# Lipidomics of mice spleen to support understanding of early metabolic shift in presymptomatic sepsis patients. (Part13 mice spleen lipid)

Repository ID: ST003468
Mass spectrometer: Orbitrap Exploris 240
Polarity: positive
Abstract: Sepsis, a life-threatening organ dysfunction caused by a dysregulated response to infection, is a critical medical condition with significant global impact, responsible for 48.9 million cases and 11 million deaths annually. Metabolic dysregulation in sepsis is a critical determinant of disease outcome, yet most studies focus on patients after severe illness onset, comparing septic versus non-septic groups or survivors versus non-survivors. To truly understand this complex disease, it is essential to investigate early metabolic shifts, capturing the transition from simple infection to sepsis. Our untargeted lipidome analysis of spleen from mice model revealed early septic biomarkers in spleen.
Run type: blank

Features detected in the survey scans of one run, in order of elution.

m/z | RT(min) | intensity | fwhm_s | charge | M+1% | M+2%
1010.748 | 6.46 | 5.6e4 | 24 | - | - | -
763.323 | 6.46 | 5.6e4 | 23 | - | - | -
745.547 | 6.48 | 6.5e4 | 7 | 2 | 74 | -
762.726 | 6.50 | 6.4e4 | 5 | - | - | -
804.086 | 6.50 | 6.2e4 | 17 | - | - | -
803.919 | 6.51 | 5.1e4 | 27 | - | - | -
778.916 | 6.53 | 4.9e4 | 13 | - | - | -
779.570 | 6.56 | 5.1e4 | 21 | - | - | -
777.080 | 6.57 | 4.8e4 | 19 | - | - | -
777.331 | 6.58 | 6.8e4 | 29 | - | - | -
796.581 | 6.58 | 5.4e4 | 36 | - | - | -
787.075 | 6.59 | 5.2e4 | 11 | - | - | -
755.221 | 6.59 | 5.2e4 | 25 | - | - | -
580.192 | 6.60 | 8.2e4 | 10 | - | - | -
738.376 | 6.60 | 5.0e4 | 24 | - | - | -
780.509 | 6.61 | 8.7e4 | 6 | 1 | 33 | -
581.193 | 6.61 | 5.4e4 | 12 | - | - | -
786.525 | 6.61 | 4.9e4 | 5 | - | - | -
764.543 | 6.63 | 1.5e5 | 7 | 1 | 43 | -
758.582 | 6.63 | 6.1e4 | 7 | - | - | -
376.396 | 6.64 | 1.1e5 | 5 | 1 | 30 | -
777.581 | 6.66 | 7.0e4 | 25 | - | - | -
473.377 | 6.66 | 5.0e4 | 11 | - | - | -
1030.431 | 6.67 | 6.9e4 | 11 | - | - | -
755.387 | 6.67 | 4.9e4 | 11 | - | - | -
789.076 | 6.68 | 5.0e4 | 19 | - | - | -
820.931 | 6.70 | 5.4e4 | 14 | - | - | -
796.414 | 6.70 | 4.9e4 | 13 | 2 | 95 | -
772.399 | 6.71 | 6.0e4 | 8 | - | - | -
978.761 | 6.71 | 4.8e4 | 61 | - | - | -
772.232 | 6.72 | 6.4e4 | 7 | - | - | -
796.748 | 6.74 | 6.2e4 | 15 | - | - | -
1030.766 | 6.75 | 6.9e4 | 26 | - | - | -
720.538 | 6.75 | 5.3e4 | 15 | 1 | 62 | -
1001.280 | 6.75 | 5.0e4 | 13 | 1 | 87 | -
789.244 | 6.77 | 6.1e4 | 21 | - | - | -
789.411 | 6.79 | 4.9e4 | 15 | - | - | -
813.592 | 6.81 | 5.6e4 | 14 | - | - | -
806.422 | 6.81 | 4.8e4 | 16 | - | - | -
791.842 | 6.82 | 6.9e4 | 28 | - | - | -
1049.779 | 6.82 | 6.3e4 | 21 | 3 | 99 | -
772.567 | 6.82 | 5.1e4 | 23 | - | - | -
520.486 | 6.84 | 5.2e4 | 84 | - | - | -
792.093 | 6.85 | 7.2e4 | 15 | - | - | -
806.256 | 6.89 | 6.5e4 | 17 | - | - | -
823.434 | 6.89 | 5.3e4 | 13 | - | - | -
789.577 | 6.90 | 6.8e4 | 31 | - | - | -
740.221 | 6.90 | 5.1e4 | 91 | - | - | -
764.894 | 6.97 | 5.1e4 | 19 | - | - | -
774.565 | 7.00 | 7.9e4 | 29 | - | - | -
792.343 | 7.00 | 5.7e4 | 12 | - | - | -
760.226 | 7.02 | 6.3e4 | 33 | - | - | -
775.067 | 7.03 | 5.6e4 | 13 | - | - | -
782.239 | 7.03 | 4.9e4 | 15 | - | - | -
760.628 | 7.05 | 1.2e5 | 8 | 1 | 55 | -
737.541 | 7.05 | 5.2e4 | 9 | - | - | -
778.916 | 7.05 | 5.1e4 | 42 | - | - | -
799.084 | 7.06 | 5.6e4 | 23 | - | - | -
806.097 | 7.06 | 5.4e4 | 15 | - | - | -
823.602 | 7.07 | 8.9e4 | 9 | - | - | -
815.928 | 7.07 | 6.6e4 | 15 | - | - | -
701.527 | 7.07 | 6.5e4 | 5 | - | - | -
737.641 | 7.08 | 1.6e5 | 9 | - | - | -
806.854 | 7.08 | 6.1e4 | 17 | - | - | -
822.600 | 7.08 | 5.2e4 | 9 | 2 | 61 | -
765.228 | 7.08 | 5.0e4 | 15 | - | - | -
1069.126 | 7.09 | 5.3e4 | 23 | - | - | -
733.208 | 7.09 | 4.9e4 | 13 | - | - | -
806.602 | 7.11 | 7.4e4 | 16 | - | - | -
816.095 | 7.11 | 6.6e4 | 9 | - | - | -
791.913 | 7.11 | 6.0e4 | 24 | - | - | -
774.901 | 7.11 | 5.6e4 | 9 | - | - | -
791.590 | 7.12 | 6.6e4 | 24 | - | - | -
798.263 | 7.13 | 5.4e4 | 54 | - | - | -
791.412 | 7.13 | 4.8e4 | 14 | 3 | 160 | -
662.233 | 7.14 | 6.5e4 | 7 | - | - | -
774.734 | 7.14 | 5.6e4 | 10 | - | - | -
784.575 | 7.14 | 5.3e4 | 21 | - | - | -
806.353 | 7.16 | 6.5e4 | 24 | - | - | -
808.757 | 7.19 | 5.2e4 | 17 | 3 | 88 | -
379.014 | 7.20 | 1.1e5 | 3 | - | - | -
733.548 | 7.20 | 5.5e4 | 50 | - | - | -
784.242 | 7.20 | 5.1e4 | 5 | - | - | -
659.481 | 7.20 | 4.9e4 | 75 | - | - | -
833.106 | 7.22 | 4.9e4 | 5 | - | - | -
760.059 | 7.23 | 6.2e4 | 7 | - | - | -
767.230 | 7.23 | 6.0e4 | 10 | - | - | -
784.408 | 7.23 | 5.3e4 | 23 | - | - | -
868.645 | 7.23 | 5.0e4 | 7 | - | - | -
760.198 | 7.24 | 1.4e5 | 7 | 1 | 74 | 59
821.114 | 7.24 | 6.2e4 | 17 | 2 | 54 | -
816.263 | 7.24 | 5.1e4 | 19 | - | - | -
757.889 | 7.24 | 5.0e4 | 6 | - | - | -
808.590 | 7.27 | 6.2e4 | 30 | 3 | 114 | -
767.562 | 7.27 | 5.0e4 | 27 | - | - | -
687.507 | 7.27 | 4.9e4 | 5 | - | - | -
825.769 | 7.28 | 6.2e4 | 13 | - | - | -
784.242 | 7.28 | 5.9e4 | 11 | - | - | -
716.520 | 7.29 | 6.5e4 | 29 | - | - | -
801.252 | 7.32 | 5.1e4 | 18 | - | - | -
